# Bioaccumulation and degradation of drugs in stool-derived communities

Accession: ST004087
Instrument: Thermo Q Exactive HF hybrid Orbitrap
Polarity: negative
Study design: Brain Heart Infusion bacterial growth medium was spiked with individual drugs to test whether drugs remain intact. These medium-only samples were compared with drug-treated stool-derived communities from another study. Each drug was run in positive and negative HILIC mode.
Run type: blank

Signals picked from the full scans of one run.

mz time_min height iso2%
353.0560 2.82 2.1e5 -
375.0382 2.82 2.0e5 -
186.9890 2.82 1.8e5 -
365.0826 2.82 1.8e5 -
285.0396 2.82 1.6e5 -
379.0328 2.82 1.6e5 -
238.9605 2.82 1.6e5 -
263.0576 2.82 1.5e5 -
204.9997 2.82 1.4e5 -
207.0230 2.82 1.4e5 -
248.9219 2.82 1.1e5 -
247.0415 2.82 9.0e4 -
150.0611 2.82 8.9e4 -
357.9804 2.82 8.7e4 -
320.1124 2.82 8.4e4 -
151.0766 2.82 6.7e4 -
111.0079 2.82 6.3e4 -
131.0454 2.82 4.9e4 -
340.0819 2.82 4.8e4 -
209.0201 2.82 4.8e4 -
447.0228 2.82 4.7e4 -
202.9970 2.82 4.5e4 -
267.0099 2.82 3.4e4 -
126.0301 2.82 2.7e4 -
186.1131 2.82 2.4e4 -
316.9771 2.83 1.8e5 -
250.9894 2.83 8.8e4 -
291.0059 2.83 8.4e4 -
256.0243 2.83 8.3e4 -
229.0049 2.83 6.2e4 -
214.0331 2.83 4.4e4 -
255.0083 2.83 4.2e4 -
144.9261 2.83 3.2e4 -
167.0156 2.83 3.0e4 -
213.8795 2.83 2.5e5 -
307.0216 2.83 1.4e5 -
215.8766 2.83 1.0e5 -
91.0183 2.83 1.0e5 -
384.9647 2.83 8.3e4 -
214.8795 2.83 5.0e4 -
335.8912 2.83 4.8e4 -
153.8679 2.83 3.5e4 -
237.8711 2.83 3.1e4 -
87.9244 2.83 3.0e4 -
275.8876 2.83 2.8e4 -
223.9084 2.84 1.3e5 -
184.9155 2.85 1.2e5 -
240.9108 2.85 8.7e4 -
386.8413 2.85 6.0e4 -
170.8327 2.85 5.9e4 -
170.8703 2.85 4.2e4 -
229.9007 2.85 4.2e4 -
239.9029 2.85 3.6e4 -
178.9027 2.85 3.3e4 -
349.8673 2.85 3.1e4 -
163.0143 2.85 2.8e4 -
388.8412 2.85 2.8e4 -
280.8983 2.85 2.5e4 -
315.8332 2.85 2.5e4 -
325.8622 2.85 2.2e4 -
119.9462 2.85 1.4e5 -
394.8908 2.85 1.2e5 -
260.9163 2.85 8.6e4 -
134.8645 2.85 5.2e4 -
168.8357 2.85 4.4e4 -
160.8415 2.85 4.3e4 -
121.9433 2.85 4.0e4 -
330.8990 2.85 3.3e4 -
472.8339 2.85 3.1e4 -
385.8733 2.85 2.6e4 -
198.9662 2.85 2.5e4 -
355.0203 2.85 2.2e4 -
119.9235 2.85 2.1e4 -
102.9559 2.86 1.5e5 -
207.9183 2.86 8.9e4 -
136.9090 2.86 5.7e4 -
408.8234 2.86 5.1e4 -
182.8961 2.86 4.8e4 -
336.8585 2.86 4.7e4 -
187.8605 2.86 4.0e4 -
384.9356 2.86 3.9e4 -
320.8897 2.86 3.5e4 -
343.8935 2.86 3.4e4 -
285.9087 2.86 3.1e4 -
84.9898 2.86 3.0e4 -
306.9191 2.86 2.7e4 -
156.9748 2.86 2.7e4 -
146.9322 2.86 2.6e4 -
111.0074 2.86 2.4e4 -
326.9035 2.87 2.3e5 36
116.9210 2.87 1.4e5 -
387.1146 2.87 8.1e4 -
242.9434 2.87 6.2e4 -
104.9530 2.87 6.1e4 -
396.8914 2.87 5.2e4 -
280.9891 2.87 4.4e4 -
316.8746 2.87 4.0e4 -
275.9060 2.87 3.6e4 -
340.8358 2.87 3.4e4 -
384.8618 2.87 3.3e4 -
248.8870 2.87 3.3e4 -
462.8784 2.87 3.1e4 -
238.8699 2.87 3.1e4 -
126.8802 2.87 3.1e4 -
265.9506 2.87 2.7e4 -
119.9067 2.87 2.6e4 -
174.8636 2.87 2.6e4 -
172.8674 2.87 2.6e4 -
455.1020 2.87 2.6e4 -
190.8796 2.87 2.4e4 -
348.9765 2.87 2.3e4 -
98.9059 2.87 2.2e4 -
316.9480 2.88 1.3e5 -
180.8991 2.88 1.2e5 -
174.8866 2.88 4.4e4 -
162.8385 2.88 4.3e4 -
172.9406 2.88 3.3e4 -
238.9315 2.88 3.2e4 -
197.8895 2.88 3.0e4 -
256.9205 2.88 3.0e4 -
342.8751 2.88 2.9e4 -
136.8623 2.88 2.8e4 -
312.9267 2.88 2.8e4 -
235.9085 2.88 2.3e4 -
234.8721 2.88 2.3e4 -
337.0292 2.88 2.2e4 -
146.9977 2.88 2.1e4 -
474.8340 2.88 2.1e4 -
140.9854 2.88 1.0e5 -
252.9034 2.88 8.8e4 -
310.9310 2.88 2.7e4 -
333.9384 2.88 2.3e4 -
188.9124 2.89 2.7e4 -
291.8961 2.89 2.6e4 -
196.9018 2.89 2.5e4 -
71.0129 2.89 2.1e4 -
226.9783 2.89 9.7e4 -
322.8406 2.89 2.2e4 -
89.0235 2.90 2.6e5 -
200.0173 2.90 3.8e4 -
175.9807 2.90 3.3e4 -
90.9992 2.90 2.8e4 -
109.0399 2.90 2.1e4 -
116.9503 2.90 7.7e4 -
172.9100 2.90 3.3e4 -
221.9994 2.90 3.2e4 -
213.0015 2.90 2.2e4 -
130.0604 2.90 2.2e4 -
91.0067 2.91 2.6e4 -
231.9547 2.91 2.3e4 -
468.8445 2.91 2.2e4 -
332.8695 2.91 1.3e5 -
254.9265 2.91 1.3e5 -
236.8873 2.91 7.9e4 -
111.0079 2.91 4.7e4 -
281.8724 2.91 4.2e4 -
251.9891 2.91 3.7e4 -
254.8530 2.91 3.2e4 -
249.9346 2.91 2.7e4 -
273.9712 2.91 2.6e4 -
318.8019 2.91 2.1e4 -
332.9609 2.91 2.1e4 -
264.8820 2.92 2.6e5 -
322.9139 2.92 6.7e4 -
266.8824 2.92 5.9e4 -
305.8851 2.92 5.4e4 -
400.8567 2.92 4.7e4 -
296.8201 2.92 4.1e4 -
173.9650 2.92 4.1e4 -
156.9247 2.92 3.8e4 -
334.8702 2.92 3.8e4 -
301.9061 2.92 3.6e4 -
306.8978 2.92 3.0e4 -
311.8513 2.92 2.7e4 -
342.8246 2.92 2.3e4 -
306.8242 2.92 2.2e4 -
214.8593 2.92 2.2e4 -
148.9384 2.92 2.2e4 -
229.9159 2.92 2.2e4 -
314.9056 2.92 2.4e5 -
78.9580 2.92 2.4e5 -
181.9467 2.92 2.1e5 -
284.9161 2.92 1.9e5 -
316.8536 2.92 1.9e5 -
336.8876 2.92 1.8e5 -
154.9275 2.92 1.2e5 -
294.8714 2.92 1.2e5 -
198.9175 2.92 1.1e5 -
292.9237 2.92 8.1e4 -
300.9320 2.92 7.2e4 -
412.8827 2.92 7.0e4 -
434.8645 2.92 6.6e4 -
138.9841 2.92 6.5e4 -
242.8998 2.92 6.4e4 -
310.8875 2.92 6.4e4 -
197.8945 2.92 6.1e4 -
368.8248 2.92 5.2e4 -
154.9044 2.92 5.2e4 -
178.8838 2.92 4.4e4 -
384.8411 2.92 4.3e4 -
